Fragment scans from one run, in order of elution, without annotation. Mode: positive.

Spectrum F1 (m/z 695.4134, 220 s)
59.061 53
86.867 2
91.933 9
97.100 2
104.108 2
115.888 2
184.074 3
244.846 2
301.179 4
417.225 5
440.539 3
443.242 11
695.419 100

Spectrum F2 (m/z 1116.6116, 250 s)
83.086 3
91.930 5
95.086 4
155.011 5
184.072 3
308.298 4
339.290 100
340.290 4
462.297 28
480.310 90
481.313 19
659.289 6
872.872 3
949.339 3
968.279 4

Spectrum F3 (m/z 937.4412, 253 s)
74.990 2
91.931 15
98.936 3
102.129 3
104.108 3
123.079 3
193.107 3
240.269 31
241.272 5
300.301 19
301.142 96
302.145 6
659.290 100
660.290 21

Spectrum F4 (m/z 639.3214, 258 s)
57.071 11
83.050 40
117.011 44
147.021 17
165.032 16
175.016 65
181.027 37
227.047 11
231.079 10
275.069 12
321.030 12
331.131 100
332.135 11
369.184 19
377.092 30
387.194 36
433.155 78
639.323 99

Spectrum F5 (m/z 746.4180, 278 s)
57.071 6
71.050 6
77.930 4
83.050 35
91.931 4
101.061 6
189.032 100
190.035 4
241.063 44
242.067 4
245.094 52
246.098 4
301.157 4
401.210 92
402.214 12
701.360 78
702.361 22

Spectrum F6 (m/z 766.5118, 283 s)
59.061 11
85.102 3
91.930 4
105.070 4
133.065 38
135.819 3
162.859 3
177.092 100
313.129 3
520.388 3
532.701 3
766.510 19

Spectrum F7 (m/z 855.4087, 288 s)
91.930 34
96.874 4
189.032 10
218.155 11
323.141 5
441.200 35
471.805 5
487.165 30
756.283 6
855.409 100

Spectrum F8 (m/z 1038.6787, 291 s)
86.097 4
91.930 3
104.108 8
184.074 20
241.252 2
370.355 100
370.404 19
371.359 17
546.358 3
547.356 3
691.317 3
758.994 3
987.384 3

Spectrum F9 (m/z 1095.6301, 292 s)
86.097 3
104.108 2
184.074 8
427.304 100
427.347 2
428.308 12
691.315 37
692.318 10

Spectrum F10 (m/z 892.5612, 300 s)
91.934 2
104.108 6
163.039 58
164.042 2
184.074 8
203.107 18
219.102 100
219.174 7
220.105 9
259.170 87
260.173 9
541.274 3
684.071 2
745.398 2
763.406 4
826.373 2
892.553 8

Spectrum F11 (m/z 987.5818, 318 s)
86.097 4
184.074 16
219.175 6
691.351 4
873.436 6
874.449 11
875.452 8
885.515 13
886.521 7
912.502 7
913.510 100
914.514 51
930.505 4
931.524 13
932.520 4
969.570 6
970.574 8
987.584 24

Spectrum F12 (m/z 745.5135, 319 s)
59.061 26
72.909 2
73.029 5
91.929 14
295.194 17
313.206 100
314.210 5
331.216 56
332.220 3
369.233 9
387.243 5
415.237 43
416.241 3
463.741 3
625.490 3
668.880 3
699.500 3
737.324 2

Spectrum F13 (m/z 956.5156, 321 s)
86.097 19
91.929 2
125.000 13
184.074 100
185.077 5
956.517 18

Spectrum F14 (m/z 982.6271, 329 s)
86.097 2
86.879 2
91.929 4
125.000 2
184.074 16
188.084 2
203.107 18
249.727 2
259.170 100
260.173 11
529.441 2

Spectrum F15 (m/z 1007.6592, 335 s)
86.097 24
91.928 3
91.934 5
104.108 3
125.000 16
146.982 2
184.074 100
185.077 7

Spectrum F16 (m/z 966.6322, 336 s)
184.074 7
188.084 4
203.107 22
204.110 2
259.170 100
260.173 12

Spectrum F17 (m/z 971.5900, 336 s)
86.097 14
107.949 2
107.957 4
108.068 2
125.001 6
184.074 52
185.078 2
219.175 4
259.171 3
301.181 2
369.206 4
385.201 3
443.240 5
529.278 8
693.401 8
715.524 1
719.421 4
971.589 100

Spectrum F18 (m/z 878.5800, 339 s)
83.050 31
86.097 7
91.929 21
107.050 50
149.060 34
163.112 100
184.074 41
205.123 12
219.175 50
415.176 65
471.240 50
527.301 60
528.304 7
581.239 12
637.303 19
675.352 16
693.363 19
731.413 17

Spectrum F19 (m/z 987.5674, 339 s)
86.097 18
91.928 12
91.934 15
125.000 11
175.928 3
184.074 71
185.078 3
196.803 3
215.941 3
268.993 3
586.885 3
749.218 3
913.501 19
914.505 7
954.579 5
987.568 100

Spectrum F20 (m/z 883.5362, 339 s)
86.097 18
88.113 3
91.933 3
103.887 2
125.000 3
163.112 2
182.114 2
184.074 89
219.175 21
394.669 2
441.203 9
487.162 9
632.497 3
673.372 4
693.314 2
785.439 3
866.560 3
883.543 100

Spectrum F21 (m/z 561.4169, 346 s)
59.061 41
88.113 85
91.931 40
561.418 100

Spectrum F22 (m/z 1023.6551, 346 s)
86.097 10
91.929 33
125.000 8
167.146 6
184.074 100
259.171 14
298.365 6
336.090 6
514.977 7
705.005 7

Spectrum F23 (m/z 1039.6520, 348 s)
86.097 22
91.928 3
91.933 8
125.000 13
184.074 100
259.171 11
554.429 3
605.206 3

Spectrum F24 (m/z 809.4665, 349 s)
59.061 100
61.892 4
70.066 3
86.076 3
91.930 27
95.042 4
113.097 4
118.044 4
124.103 4
184.074 20
383.076 4
385.163 4
608.926 5
809.463 18

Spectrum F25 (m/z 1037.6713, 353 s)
86.097 18
91.929 3
91.933 4
112.937 3
125.000 20
184.074 100
259.170 15
531.493 3
533.847 3
933.579 14

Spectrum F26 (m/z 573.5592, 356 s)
59.061 19
70.066 3
71.086 2
91.933 6
102.128 3
116.144 5
132.102 6
146.118 3
300.291 100
301.294 14
533.456 2

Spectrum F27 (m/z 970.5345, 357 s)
86.097 23
91.928 2
91.934 2
125.000 13
184.074 100
185.077 6
915.524 2
970.533 17

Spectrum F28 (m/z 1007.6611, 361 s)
86.097 26
91.928 5
91.933 8
125.000 17
153.805 4
163.040 5
184.074 100
185.077 5
203.108 4
219.102 8
219.175 5
259.170 33
303.129 4
698.963 4
933.585 5
1007.649 16

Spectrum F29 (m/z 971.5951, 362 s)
86.097 21
91.929 3
125.000 10
184.074 86
185.077 6
219.175 15
829.439 5
857.446 11
858.453 22
859.463 12
869.519 13
870.513 5
896.506 11
897.514 100
898.520 41
915.515 10
916.519 5
971.588 18

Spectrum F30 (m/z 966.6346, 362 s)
83.050 4
86.097 4
91.931 13
163.039 66
163.113 11
164.043 4
184.074 30
188.084 4
203.107 25
219.102 95
219.175 17
220.104 9
259.144 4
259.170 100
260.173 10
356.183 4
745.395 5
820.472 4

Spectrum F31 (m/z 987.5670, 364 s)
86.097 38
91.933 20
125.000 16
184.074 100
198.091 5
277.145 4
354.916 4
603.331 4
912.479 16
913.490 73
914.504 33
970.551 6
987.563 24

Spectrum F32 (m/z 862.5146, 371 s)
86.097 20
91.931 4
125.000 11
184.074 100
185.077 2
862.512 10

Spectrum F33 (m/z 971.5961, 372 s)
86.097 21
91.932 2
125.000 11
184.074 100
185.077 6
219.174 5
858.448 2
897.514 10
898.508 5
938.591 8
939.584 6

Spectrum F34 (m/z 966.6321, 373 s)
91.932 2
161.096 3
184.074 4
188.083 3
203.107 19
219.102 3
219.175 7
259.170 100
260.174 11

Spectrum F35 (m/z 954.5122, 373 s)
86.097 26
91.932 2
104.107 2
125.000 15
184.074 100
185.077 3
954.517 15

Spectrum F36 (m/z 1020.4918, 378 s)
86.097 25
91.930 2
104.108 3
125.001 14
184.074 100
185.078 6
1020.478 19

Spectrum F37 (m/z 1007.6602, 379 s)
82.068 4
86.097 26
91.931 45
125.001 7
184.074 100
266.918 5
333.082 5
1007.656 6

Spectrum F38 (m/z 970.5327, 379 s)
86.097 24
98.985 2
104.108 2
125.000 12
184.074 100
185.077 6
897.514 4
938.582 4
970.535 18

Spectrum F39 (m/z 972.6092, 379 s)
86.097 25
91.933 2
125.000 13
184.074 100
185.077 10
897.509 4
898.512 6
938.581 2
939.585 6

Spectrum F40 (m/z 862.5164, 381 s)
60.082 3
86.097 19
125.000 9
184.074 100
185.078 3
862.515 13

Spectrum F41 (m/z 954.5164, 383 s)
86.097 24
91.929 11
91.936 3
104.107 2
125.000 14
184.074 100
185.078 5
918.533 2
954.511 16

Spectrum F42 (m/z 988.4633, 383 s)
86.097 35
91.930 6
104.108 4
125.000 11
184.074 100
185.078 2
198.089 3
611.682 2
729.285 3
913.498 4
914.503 3

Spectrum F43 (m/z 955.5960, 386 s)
86.097 18
91.933 5
104.108 3
125.001 10
184.074 69
185.078 5
219.175 10
259.172 3
301.179 5
369.204 8
371.222 3
427.249 3
443.244 2
631.406 1
677.404 6
703.420 1
955.594 100

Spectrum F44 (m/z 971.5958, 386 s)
86.097 20
91.932 6
125.000 14
184.074 100
185.077 6
219.175 7
857.439 4
858.447 6
859.463 4
869.515 4
870.528 3
896.498 3
897.513 29
898.519 14
938.583 4

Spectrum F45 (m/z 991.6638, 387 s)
71.074 3
86.097 39
91.931 19
104.108 3
115.887 2
125.000 20
146.983 4
184.074 100
185.077 4
275.207 3
530.645 3
600.407 3
699.511 19

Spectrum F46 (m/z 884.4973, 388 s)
86.097 56
91.930 30
95.086 4
125.000 6
146.982 21
184.074 100
564.526 4
602.863 4
629.479 66
630.487 8
658.213 4
884.492 49

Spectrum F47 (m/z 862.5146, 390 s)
60.082 3
86.097 21
125.001 11
184.074 100
185.078 3
862.516 13

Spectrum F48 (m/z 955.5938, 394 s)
86.097 21
91.930 2
98.985 2
104.108 2
125.000 12
184.074 100
185.077 6
219.175 6
259.170 2
301.178 3
369.205 4
443.243 2
677.404 3
955.596 55

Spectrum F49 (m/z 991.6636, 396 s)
71.074 4
86.097 30
91.931 3
125.000 12
146.983 6
184.074 100
185.077 4
699.520 23
700.526 7

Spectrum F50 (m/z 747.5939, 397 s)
59.061 3
71.003 2
83.063 2
83.067 3
91.927 3
91.933 10
128.070 2
184.075 8
245.189 2
249.996 1
255.939 2
269.043 2
420.917 2
457.269 2
472.032 2
481.338 2
704.568 2
747.594 100

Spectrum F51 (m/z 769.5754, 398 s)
91.934 2
102.129 4
163.015 1
184.074 4
329.244 20
330.248 1
341.307 2
343.257 1
357.208 1
375.218 1
411.311 3
428.280 3
429.278 16
430.282 3
463.319 9
503.315 4
590.129 1
769.576 100

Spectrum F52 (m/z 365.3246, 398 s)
63.042 2
81.053 2
91.933 4
99.064 11
291.289 2
347.316 1
365.325 100

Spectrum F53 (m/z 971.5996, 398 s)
71.074 2
86.097 18
91.930 3
104.108 2
125.000 11
184.074 100
185.078 6
219.175 4
369.205 3
857.443 3
858.455 4
859.465 2
869.514 3
896.512 3
897.516 21
898.520 8
915.528 3
938.589 5

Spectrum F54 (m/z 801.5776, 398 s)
56.966 2
131.002 3
149.013 2
184.074 3
323.226 28
324.230 3
341.237 100
342.241 10
359.248 31
360.252 4
364.253 2
397.263 7
415.274 7
443.269 43
444.273 6
663.525 4
681.534 3
755.574 5

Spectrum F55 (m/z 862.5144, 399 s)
60.082 3
86.097 19
125.000 10
184.074 100
185.078 3
862.514 10

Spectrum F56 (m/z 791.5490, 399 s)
86.097 4
131.002 3
149.013 3
184.074 25
323.226 27
341.237 100
342.240 11
359.248 32
360.253 4
397.264 8
415.274 15
433.240 11
489.313 3
663.523 7
681.537 7
755.572 10
756.572 4
791.550 4

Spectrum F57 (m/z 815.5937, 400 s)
86.097 3
131.002 3
149.013 4
184.074 10
190.946 5
191.023 3
323.226 23
324.229 4
341.237 100
342.241 13
359.248 30
360.251 4
397.266 5
415.276 5
457.285 47
458.287 8
631.495 5
632.491 3

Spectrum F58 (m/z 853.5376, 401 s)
86.097 3
131.002 6
149.012 9
184.074 23
228.969 22
246.980 29
323.226 9
341.237 32
342.242 2
359.248 12
477.223 2
495.233 100
495.340 2
496.235 13
513.242 2

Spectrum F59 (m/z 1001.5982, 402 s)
86.097 3
184.074 9
203.107 8
259.170 32
260.173 6
381.300 3
643.294 100
644.297 22

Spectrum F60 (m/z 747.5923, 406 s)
83.067 5
86.097 1
87.003 1
91.932 9
184.074 7
195.042 2
259.013 2
285.231 1
345.189 1
424.979 2
481.332 6
701.501 2
747.594 100

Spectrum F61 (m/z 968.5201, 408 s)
86.097 21
91.929 3
104.108 2
125.000 12
163.040 2
184.074 100
185.077 6
203.107 4
219.102 5
219.175 2
259.170 18
260.173 10
932.538 4
968.523 9

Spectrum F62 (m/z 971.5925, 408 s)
86.097 22
125.000 11
184.074 100
185.078 5
219.175 4
301.178 2
369.204 2
858.444 3
869.510 2
896.519 3
897.513 13
898.525 5
916.514 2
938.586 6
939.589 3
971.588 21

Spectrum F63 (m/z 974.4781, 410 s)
86.097 21
125.000 13
184.074 100
185.077 6
974.477 18

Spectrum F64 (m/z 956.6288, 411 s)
86.097 23
91.929 7
125.000 15
147.117 2
184.074 100
185.078 7
223.053 10
271.207 2
279.116 4
453.123 2
509.188 8
621.312 30
622.313 7
899.526 2
900.532 2

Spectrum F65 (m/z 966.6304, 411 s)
86.097 18
125.000 13
163.040 11
184.074 100
185.077 3
203.107 12
219.102 16
219.175 6
259.170 64
260.174 7
930.535 4

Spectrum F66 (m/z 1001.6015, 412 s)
86.097 14
91.932 5
125.000 6
184.074 50
198.090 2
643.294 100
644.297 24

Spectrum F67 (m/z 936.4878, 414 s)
86.097 26
125.000 15
184.074 100
185.078 5
198.090 5
900.512 2
936.494 19

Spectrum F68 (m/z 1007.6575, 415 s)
84.944 4
86.097 26
90.960 4
91.931 18
125.000 18
135.011 4
183.923 4
184.074 100
202.821 4
259.170 7
338.102 4
369.987 4
587.179 5
643.577 4
712.978 5

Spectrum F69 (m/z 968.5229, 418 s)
86.097 24
91.928 3
91.934 4
125.001 13
184.074 100
185.078 6
259.170 9
260.174 5
968.524 11

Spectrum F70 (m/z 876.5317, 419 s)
86.097 21
91.928 4
91.934 7
125.000 12
184.074 100
876.529 11

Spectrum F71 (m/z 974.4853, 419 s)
86.097 21
125.000 16
184.074 100
185.078 5
974.472 16

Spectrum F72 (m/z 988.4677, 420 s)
86.097 25
91.932 3
125.000 13
184.074 100
185.077 3
379.234 2

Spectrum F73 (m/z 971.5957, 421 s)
86.097 19
91.931 5
125.000 9
184.074 100
185.076 4
897.522 11
898.505 5

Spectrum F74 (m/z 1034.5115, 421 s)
86.097 28
91.932 2
125.001 15
184.074 100
185.078 3
1034.499 20

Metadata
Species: Homo sapiens
MS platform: Q-Exactive
Preparation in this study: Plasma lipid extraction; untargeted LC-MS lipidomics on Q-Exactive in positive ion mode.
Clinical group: normal control
Method: positive mode LC-MS, Q-Exactive
Material: plasma
Title: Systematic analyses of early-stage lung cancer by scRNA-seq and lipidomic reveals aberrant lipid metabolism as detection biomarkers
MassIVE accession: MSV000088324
